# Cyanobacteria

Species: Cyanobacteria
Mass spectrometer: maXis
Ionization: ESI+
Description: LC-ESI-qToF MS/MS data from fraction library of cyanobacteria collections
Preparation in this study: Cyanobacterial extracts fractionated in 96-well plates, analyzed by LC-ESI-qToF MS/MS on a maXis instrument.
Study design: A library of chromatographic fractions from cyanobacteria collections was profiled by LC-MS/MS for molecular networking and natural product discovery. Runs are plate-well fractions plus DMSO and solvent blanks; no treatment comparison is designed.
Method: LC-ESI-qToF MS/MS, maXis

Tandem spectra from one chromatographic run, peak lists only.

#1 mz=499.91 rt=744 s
226.95,1.00 | 158.96,0.29 | 496.58,0.21 | 362.93,0.20 | 227.95,0.19 | 294.94,0.15 | 497.58,0.11 | 90.98,0.10 | 320.87,0.10 | 226.90,0.07 | 233.21,0.06 | 297.30,0.06 | 278.93,0.05 | 435.35,0.05

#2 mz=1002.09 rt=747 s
494.56,1.00 | 226.95,0.36 | 495.57,0.20 | 430.91,0.12 | 1002.25,0.09 | 492.55,0.09 | 362.92,0.09 | 523.60,0.09 | 634.87,0.09 | 466.53,0.08 | 868.56,0.07 | 320.86,0.07 | 455.93,0.07 | 158.97,0.07

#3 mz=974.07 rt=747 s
226.95,1.00 | 466.53,0.74 | 362.92,0.43 | 467.54,0.34 | 430.91,0.25 | 702.86,0.23 | 566.89,0.22 | 494.56,0.15 | 498.89,0.14 | 294.93,0.13 | 770.85,0.12 | 838.83,0.11 | 147.12,0.09 | 335.94,0.09

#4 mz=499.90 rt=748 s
226.95,1.00 | 362.93,0.33 | 294.94,0.16 | 430.91,0.14 | 497.58,0.14 | 496.57,0.13 | 184.89,0.11 | 158.96,0.10 | 431.01,0.08 | 496.82,0.08 | 366.90,0.08 | 98.09,0.08 | 498.32,0.07 | 202.08,0.06

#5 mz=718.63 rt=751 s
718.63,1.00 | 718.82,0.33 | 226.95,0.25 | 430.92,0.18 | 716.62,0.09 | 634.87,0.08 | 362.92,0.08 | 716.79,0.08 | 379.92,0.08 | 447.91,0.07 | 583.88,0.07 | 312.32,0.06 | 396.37,0.06 | 715.60,0.06
